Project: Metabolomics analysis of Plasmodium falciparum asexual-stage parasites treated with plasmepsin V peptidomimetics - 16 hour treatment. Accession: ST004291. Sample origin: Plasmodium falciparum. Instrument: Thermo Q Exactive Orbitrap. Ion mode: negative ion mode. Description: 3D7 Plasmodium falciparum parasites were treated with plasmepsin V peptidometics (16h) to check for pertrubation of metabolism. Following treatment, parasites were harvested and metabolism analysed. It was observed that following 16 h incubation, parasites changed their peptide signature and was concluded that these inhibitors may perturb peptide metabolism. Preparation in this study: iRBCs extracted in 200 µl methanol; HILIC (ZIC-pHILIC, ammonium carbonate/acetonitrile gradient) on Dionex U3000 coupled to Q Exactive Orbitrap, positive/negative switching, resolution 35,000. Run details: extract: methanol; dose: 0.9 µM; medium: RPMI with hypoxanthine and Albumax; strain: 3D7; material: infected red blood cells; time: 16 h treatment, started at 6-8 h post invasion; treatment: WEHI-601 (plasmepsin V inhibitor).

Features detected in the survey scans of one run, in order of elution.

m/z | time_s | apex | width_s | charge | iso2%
100.979 | 511 | 8.2e4 | 10 | - | -
474.315 | 511 | 8.2e4 | 6 | - | -
168.050 | 511 | 6.3e4 | 14 | - | -
560.317 | 511 | 1.0e5 | 9 | - | -
100.002 | 511 | 9.6e4 | 14 | - | -
700.485 | 511 | 5.8e4 | 10 | - | -
188.957 | 512 | 2.7e5 | 83 | - | -
122.977 | 512 | 1.7e5 | 16 | - | -
100.993 | 512 | 1.3e5 | 6 | - | -
294.938 | 512 | 1.1e5 | 17 | - | -
686.283 | 512 | 8.7e4 | 11 | - | -
144.987 | 512 | 7.3e4 | 5 | - | -
122.980 | 512 | 7.3e4 | 28 | - | -
730.787 | 512 | 6.4e4 | 20 | - | -
897.709 | 513 | 2.8e5 | 18 | 1 | -
167.961 | 513 | 1.7e5 | 125 | - | -
188.911 | 513 | 1.6e5 | 14 | - | -
122.952 | 513 | 1.1e5 | 14 | - | -
1003.673 | 513 | 9.8e4 | 7 | - | -
91.639 | 513 | 8.3e4 | 45 | - | -
855.730 | 513 | 8.1e4 | 17 | - | -
654.789 | 514 | 2.6e5 | 71 | - | -
760.755 | 514 | 1.5e5 | 9 | - | -
188.972 | 514 | 1.2e5 | 12 | - | -
813.737 | 514 | 9.9e4 | 6 | - | -
188.902 | 514 | 7.1e4 | 8 | - | -
792.246 | 514 | 6.4e4 | 10 | - | -
145.979 | 515 | 1.6e5 | 127 | - | -
944.024 | 515 | 8.9e4 | 29 | - | -
188.925 | 516 | 1.6e5 | 113 | - | -
195.033 | 516 | 1.5e5 | 13 | - | -
674.798 | 516 | 1.2e5 | 24 | - | -
1049.986 | 516 | 8.4e4 | 12 | - | -
547.828 | 517 | 6.7e4 | 7 | - | -
683.442 | 518 | 2.2e5 | 33 | - | -
696.777 | 518 | 2.0e5 | 60 | - | -
610.825 | 518 | 9.4e4 | 14 | - | -
817.399 | 518 | 6.2e4 | 7 | - | -
694.808 | 519 | 9.9e4 | 9 | - | -
633.296 | 519 | 8.0e4 | 7 | - | -
931.194 | 519 | 7.0e4 | 9 | - | -
249.055 | 520 | 1.8e5 | 18 | - | -
228.908 | 520 | 1.5e5 | 12 | - | -
648.120 | 520 | 1.3e5 | 6 | - | -
122.958 | 520 | 1.3e5 | 15 | - | -
100.979 | 520 | 1.1e5 | 15 | - | -
122.984 | 520 | 1.1e5 | 10 | - | -
100.998 | 520 | 1.0e5 | 10 | - | -
866.722 | 520 | 9.4e4 | 6 | - | -
228.974 | 520 | 8.9e4 | 11 | - | -
825.229 | 520 | 6.3e4 | 16 | - | -
188.968 | 521 | 1.8e5 | 7 | - | -
789.407 | 521 | 1.5e5 | 14 | - | -
228.970 | 521 | 1.4e5 | 12 | - | -
188.916 | 521 | 1.2e5 | 11 | - | -
864.734 | 521 | 1.0e5 | 26 | - | -
228.901 | 521 | 9.9e4 | 8 | - | -
845.227 | 521 | 8.2e4 | 9 | - | -
100.976 | 521 | 6.7e4 | 6 | - | -
1001.335 | 522 | 1.2e5 | 11 | - | -
1056.656 | 522 | 9.7e4 | 9 | - | -
188.906 | 522 | 9.6e4 | 10 | - | -
167.058 | 522 | 7.2e4 | 11 | - | -
746.755 | 522 | 6.5e4 | 10 | - | -
643.798 | 523 | 1.2e5 | 11 | - | -
705.797 | 523 | 9.9e4 | 7 | - | -
758.770 | 523 | 9.3e4 | 6 | - | -
300.136 | 523 | 6.8e4 | 14 | - | -
643.960 | 523 | 5.6e4 | 10 | - | -
366.058 | 524 | 2.5e5 | 14 | - | -
377.983 | 524 | 1.0e5 | 13 | - | -
134.047 | 524 | 5.5e4 | 20 | - | -
260.094 | 525 | 2.6e5 | 13 | - | -
432.030 | 525 | 2.0e5 | 11 | - | -
472.023 | 525 | 1.1e5 | 10 | - | -
537.994 | 525 | 8.6e4 | 13 | - | -
326.066 | 526 | 3.4e5 | 12 | - | -
1089.637 | 526 | 8.8e4 | 10 | - | -
580.814 | 527 | 8.2e4 | 11 | - | -
878.210 | 527 | 8.1e4 | 9 | - | -
410.048 | 527 | 6.5e4 | 7 | - | -
516.012 | 527 | 6.2e4 | 9 | - | -
719.264 | 528 | 1.2e5 | 7 | - | -
420.877 | 528 | 5.9e4 | 7 | - | -
557.843 | 529 | 6.7e4 | 9 | - | -
327.069 | 529 | 6.0e4 | 9 | - | -
772.748 | 529 | 7.4e4 | 9 | - | -
724.774 | 529 | 6.4e4 | 13 | - | -
719.766 | 530 | 8.0e4 | 11 | - | -
204.913 | 530 | 5.7e4 | 22 | - | -
663.807 | 531 | 9.3e4 | 17 | - | -
652.791 | 531 | 7.6e4 | 11 | - | -
762.485 | 531 | 6.7e4 | 14 | - | -
188.917 | 532 | 7.8e4 | 10 | - | -
294.938 | 532 | 6.5e4 | 6 | - | -
769.775 | 533 | 1.1e5 | 5 | - | -
100.993 | 533 | 8.3e4 | 12 | - | -
1049.986 | 533 | 6.5e4 | 11 | - | -
732.095 | 534 | 1.8e5 | 21 | - | -
1098.656 | 534 | 1.4e5 | 55 | - | -
686.281 | 534 | 1.2e5 | 9 | - | -
886.729 | 534 | 1.2e5 | 8 | - | -
898.212 | 534 | 6.6e4 | 17 | - | -
666.282 | 535 | 1.1e5 | 7 | - | -
130.051 | 535 | 9.7e4 | 12 | - | -
772.248 | 535 | 8.3e4 | 23 | - | -
122.000 | 535 | 7.7e4 | 8 | - | -
129.056 | 535 | 5.5e4 | 7 | - | -
877.710 | 536 | 2.2e5 | 115 | - | -
206.047 | 536 | 1.9e5 | 121 | - | -
381.107 | 536 | 1.2e5 | 16 | - | -
811.762 | 536 | 6.9e4 | 17 | - | -
403.089 | 536 | 5.6e4 | 11 | - | -
652.816 | 537 | 8.1e4 | 10 | - | -
94.981 | 538 | 2.3e5 | 95 | - | -
442.864 | 538 | 1.1e5 | 8 | - | -
105.936 | 538 | 1.1e5 | 26 | - | -
878.211 | 538 | 7.3e4 | 10 | - | -
274.926 | 538 | 6.7e4 | 3 | - | -
1120.631 | 538 | 6.5e4 | 16 | - | -
655.290 | 538 | 6.1e4 | 11 | - | -
895.369 | 539 | 1.1e5 | 10 | - | -
747.791 | 539 | 9.8e4 | 5 | - | -
115.076 | 539 | 8.2e4 | 5 | - | -
171.067 | 539 | 6.3e4 | 19 | - | -
303.909 | 540 | 9.9e4 | 15 | - | -
736.800 | 540 | 8.2e4 | 6 | - | -
984.177 | 540 | 7.4e4 | 16 | - | -
100.979 | 541 | 1.0e5 | 9 | - | -
1071.978 | 541 | 9.0e4 | 5 | - | -
294.869 | 541 | 7.6e4 | 7 | - | -
122.980 | 541 | 6.6e4 | 5 | - | -
110.976 | 541 | 6.0e4 | 9 | - | -
122.958 | 542 | 1.2e5 | 11 | - | -
188.973 | 542 | 1.2e5 | 6 | - | -
228.894 | 542 | 9.1e4 | 8 | - | -
122.985 | 542 | 9.0e4 | 6 | - | -
966.013 | 542 | 8.3e4 | 7 | - | -
515.850 | 543 | 1.0e5 | 14 | - | -
256.236 | 543 | 8.0e4 | 5 | - | -
727.780 | 543 | 6.7e4 | 12 | - | -
800.773 | 543 | 6.5e4 | 10 | - | -
343.073 | 543 | 6.2e4 | 16 | - | -
875.685 | 543 | 6.1e4 | 8 | - | -
944.024 | 544 | 9.6e4 | 11 | - | -
273.925 | 544 | 7.0e4 | 18 | - | -
557.842 | 544 | 6.6e4 | 9 | - | -
122.977 | 545 | 1.0e5 | 6 | - | -
188.968 | 545 | 1.0e5 | 14 | - | -
122.983 | 545 | 8.9e4 | 10 | - | -
613.300 | 545 | 8.1e4 | 5 | - | -
228.913 | 545 | 7.6e4 | 8 | - | -
1089.636 | 545 | 7.4e4 | 4 | - | -
91.639 | 545 | 7.2e4 | 11 | - | -
420.877 | 545 | 6.1e4 | 10 | - | -
431.868 | 546 | 1.8e5 | 83 | - | -
134.047 | 546 | 1.7e5 | 13 | - | -
231.044 | 546 | 1.4e5 | 12 | - | -
1001.335 | 546 | 9.9e4 | 24 | - | -
661.451 | 546 | 6.3e4 | 26 | - | -
250.037 | 547 | 1.5e5 | 86 | - | -
473.860 | 547 | 1.4e5 | 6 | - | -
694.809 | 547 | 1.0e5 | 5 | - | -
239.140 | 547 | 5.6e4 | 16 | - | -
767.751 | 547 | 5.5e4 | 18 | - | -
290.029 | 549 | 9.7e4 | 10 | - | -
100.979 | 549 | 8.4e4 | 17 | - | -
758.777 | 549 | 7.9e4 | 10 | - | -
931.194 | 549 | 6.1e4 | 18 | - | -
754.420 | 549 | 6.1e4 | 25 | - | -
772.748 | 549 | 5.6e4 | 8 | - | -
224.166 | 549 | 8.8e4 | 45 | - | -
417.976 | 549 | 5.8e4 | 9 | - | -
1003.672 | 550 | 1.0e5 | 7 | - | -
738.112 | 550 | 8.7e4 | 7 | - | -
599.833 | 550 | 7.3e4 | 5 | - | -
780.762 | 551 | 1.1e5 | 8 | - | -
686.281 | 551 | 1.0e5 | 7 | - | -
833.745 | 551 | 8.5e4 | 30 | - | -
100.993 | 551 | 8.0e4 | 10 | - | -
666.782 | 551 | 7.2e4 | 15 | - | -
652.818 | 551 | 6.2e4 | 6 | - | -
716.790 | 552 | 1.2e5 | 23 | - | -
739.262 | 552 | 8.6e4 | 13 | - | -
792.245 | 552 | 8.3e4 | 22 | - | -
228.901 | 552 | 8.2e4 | 10 | - | -
91.639 | 552 | 7.1e4 | 8 | - | -
171.139 | 552 | 6.2e4 | 4 | - | -
641.825 | 553 | 6.0e4 | 6 | - | -
838.393 | 553 | 5.5e4 | 10 | - | -
301.141 | 554 | 1.7e5 | 14 | 1 | -
188.972 | 554 | 1.4e5 | 7 | - | -
122.984 | 554 | 1.3e5 | 5 | - | -
170.997 | 554 | 9.6e4 | 18 | - | -
122.954 | 554 | 9.4e4 | 9 | - | -
228.975 | 554 | 9.1e4 | 16 | - | -
228.894 | 554 | 8.6e4 | 16 | - | -
652.788 | 554 | 7.0e4 | 6 | - | -
206.987 | 554 | 5.8e4 | 8 | - | -
188.968 | 555 | 1.5e5 | 12 | - | -
